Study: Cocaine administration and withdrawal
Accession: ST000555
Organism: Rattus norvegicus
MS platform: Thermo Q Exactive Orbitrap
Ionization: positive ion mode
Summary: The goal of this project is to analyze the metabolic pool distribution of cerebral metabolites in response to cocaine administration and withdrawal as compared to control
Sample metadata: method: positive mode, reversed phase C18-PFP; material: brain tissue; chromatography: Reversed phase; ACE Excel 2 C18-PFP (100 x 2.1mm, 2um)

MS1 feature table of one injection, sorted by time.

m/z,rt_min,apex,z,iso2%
192.1,1.72,5.4e4,-,-
297.4,1.72,3.6e4,-,-
243.3,1.73,1.3e5,-,-
485.4,1.73,4.3e4,1,-
249.1,1.74,8.8e4,-,-
346.1,1.74,7.6e4,-,-
301.0,1.75,8.7e4,-,-
186.1,1.75,7.0e4,-,-
223.2,1.75,5.1e4,-,-
384.8,1.75,4.9e4,-,-
216.1,1.76,1.0e5,-,-
305.5,1.76,7.4e4,-,-
306.0,1.76,5.9e4,-,-
204.1,1.76,5.1e4,-,-
201.1,1.77,6.4e4,-,-
184.1,1.77,3.8e4,-,-
202.1,1.77,3.5e4,-,-
195.1,1.78,8.2e4,-,-
228.2,1.78,4.7e4,-,-
458.0,1.80,4.8e4,-,-
279.2,1.81,8.5e4,-,-
195.9,1.82,1.2e5,-,-
257.1,1.82,1.0e5,-,-
384.9,1.82,4.9e4,1,-
96.2,1.83,1.1e5,-,-
239.1,1.83,8.0e4,-,-
586.7,1.84,7.1e4,1,-
218.1,1.84,6.3e4,-,-
452.3,1.84,5.1e4,-,-
177.0,1.84,4.3e4,-,-
305.0,1.84,3.6e4,-,-
374.0,1.84,3.3e4,-,-
172.2,1.84,8.3e4,-,-
234.0,1.84,8.2e4,-,-
318.0,1.84,7.0e4,-,-
171.1,1.84,4.7e4,-,-
263.0,1.84,4.1e4,-,-
368.1,1.84,3.6e4,-,-
390.0,1.85,3.2e4,-,-
338.1,1.86,1.0e5,-,-
336.8,1.86,5.7e4,-,-
773.3,1.86,4.3e4,-,-
149.1,1.86,3.2e4,-,-
226.0,1.86,7.3e4,-,-
296.2,1.86,6.5e4,-,-
254.8,1.86,6.1e4,-,-
345.4,1.86,5.4e4,-,-
333.9,1.86,4.9e4,-,-
684.7,1.86,4.8e4,1,-
514.7,1.86,4.1e4,-,-
335.7,1.86,3.9e4,-,-
660.8,1.86,3.8e4,-,-
243.9,1.86,3.5e4,-,-
282.8,1.87,9.9e4,1,-
309.9,1.87,9.6e4,-,-
713.7,1.87,8.2e4,1,-
246.2,1.87,6.7e4,-,-
243.2,1.87,5.8e4,-,-
441.8,1.87,1.3e5,-,-
297.0,1.87,7.4e4,1,-
277.2,1.87,6.8e4,-,-
225.2,1.88,1.1e5,-,-
361.3,1.88,6.5e4,-,-
251.2,1.88,6.5e4,-,-
311.1,1.88,4.0e4,-,-
363.6,1.88,3.6e4,-,-
124.2,1.88,3.2e4,-,-
221.2,1.89,6.0e4,-,-
281.1,1.89,3.7e4,-,-
203.2,1.89,8.2e4,-,-
404.2,1.90,4.2e4,1,-
455.3,1.91,5.1e4,1,-
310.2,1.91,4.3e4,-,-
95.6,1.91,4.2e4,-,-
654.5,1.91,4.1e4,-,-
553.1,1.91,3.6e4,-,-
160.2,1.91,3.3e4,-,-
490.1,1.91,5.3e4,1,-
629.2,1.91,5.1e4,-,-
418.2,1.92,1.1e5,1,29
607.1,1.92,1.0e5,-,-
629.4,1.92,4.5e4,-,-
398.2,1.92,3.2e4,-,-
436.1,1.92,3.2e4,-,-
364.7,1.93,7.1e4,-,-
638.1,1.93,4.1e4,-,-
257.1,1.93,1.1e5,-,-
551.0,1.93,7.5e4,1,-
352.2,1.93,6.6e4,-,-
385.0,1.93,6.1e4,-,-
428.5,1.93,3.4e4,-,-
503.9,1.94,3.2e4,-,-
195.2,1.95,9.9e4,-,-
223.2,1.95,9.3e4,-,-
212.1,1.95,8.0e4,-,-
536.3,1.95,6.1e4,1,-
382.2,1.95,5.2e4,-,-
496.0,1.95,3.4e4,-,-
189.2,1.96,1.4e5,1,-
298.1,1.96,5.9e4,-,-
513.8,1.96,4.0e4,-,-
226.2,1.96,3.7e4,-,-
402.3,1.96,3.4e4,-,-
514.6,1.96,3.3e4,1,-
343.1,1.97,7.6e4,1,-
219.2,1.97,5.0e4,-,-
150.1,1.97,1.3e5,-,-
246.2,1.97,5.3e4,-,-
263.9,1.97,3.3e4,-,-
115.2,1.98,3.5e4,-,-
434.4,1.99,7.1e4,-,-
435.1,1.99,4.5e4,-,-
290.1,1.99,3.9e4,-,-
315.3,1.99,3.2e4,-,-
350.2,2.00,3.5e4,-,-
242.2,2.01,6.9e4,1,-
492.1,2.01,6.9e4,1,14
438.0,2.01,6.1e4,-,-
593.7,2.01,5.6e4,1,-
336.6,2.01,4.7e4,-,-
595.1,2.01,3.8e4,1,-
319.2,2.01,3.7e4,-,-
602.5,2.01,1.2e5,1,-
350.8,2.01,5.3e4,-,-
363.6,2.01,4.1e4,-,-
463.2,2.01,3.8e4,-,-
601.6,2.02,1.5e5,1,12
361.4,2.02,5.7e4,-,-
673.9,2.02,3.6e4,-,-
382.0,2.03,8.0e4,-,-
519.9,2.03,6.7e4,1,-
740.7,2.03,5.1e4,1,-
184.1,2.03,5.9e4,-,-
374.2,2.04,9.9e4,-,-
630.6,2.04,9.7e4,1,-
380.2,2.04,6.1e4,-,-
474.9,2.04,5.5e4,1,-
447.0,2.04,5.2e4,-,-
489.1,2.04,4.3e4,-,-
203.2,2.04,3.9e4,-,-
631.4,2.04,3.2e4,-,-
180.2,2.05,1.0e5,-,-
378.8,2.05,5.2e4,-,-
491.8,2.05,4.1e4,-,-
390.1,2.05,3.2e4,-,-
386.2,2.05,1.4e5,-,-
257.0,2.05,9.0e4,-,-
428.0,2.05,7.5e4,1,-
578.2,2.05,5.9e4,-,-
546.0,2.05,5.1e4,1,-
201.1,2.05,4.8e4,-,-
579.0,2.05,4.1e4,1,-
341.3,2.05,3.8e4,-,-
626.4,2.05,3.4e4,-,-
229.0,2.06,1.2e5,1,-
212.1,2.06,1.0e5,-,-
233.2,2.06,5.8e4,-,-
231.2,2.06,4.3e4,-,-
351.2,2.06,4.2e4,-,-
409.8,2.06,3.9e4,-,-
213.0,2.06,3.9e4,-,-
204.2,2.06,3.6e4,-,-
452.4,2.06,3.5e4,-,-
234.1,2.06,3.2e4,-,-
210.1,2.07,1.0e5,-,-
209.2,2.07,9.2e4,-,-
666.0,2.07,7.8e4,-,-
232.2,2.07,5.6e4,-,-
264.0,2.07,4.6e4,1,-
211.2,2.07,4.1e4,-,-
303.2,2.07,3.2e4,-,-
419.9,2.07,1.4e5,-,-
629.0,2.07,4.0e4,-,-
551.1,2.08,5.4e4,1,-
293.3,2.08,3.7e4,-,-
447.9,2.08,3.6e4,-,-
598.4,2.08,3.5e4,-,-
261.1,2.09,7.8e4,-,-
457.8,2.09,4.8e4,-,-
329.4,2.09,4.0e4,-,-
591.0,2.09,7.4e4,-,-
657.9,2.09,3.7e4,-,-
89.4,2.09,3.2e4,-,-
238.2,2.11,3.4e4,-,-
509.8,2.11,7.4e4,-,-
95.8,2.12,6.0e4,-,-
468.8,2.12,5.2e4,-,-
357.9,2.13,1.1e5,-,-
295.1,2.13,5.0e4,-,-
357.3,2.13,3.4e4,-,-
553.1,2.13,3.3e4,1,-
162.1,2.13,1.5e5,-,-
393.2,2.13,4.0e4,1,-
239.2,2.14,3.8e4,-,-
129.2,2.14,3.4e4,-,-
610.7,2.14,3.2e4,-,-
252.2,2.14,3.2e4,-,-
259.0,2.16,5.2e4,-,-
256.1,2.17,1.1e5,-,-
224.2,2.17,5.0e4,-,-
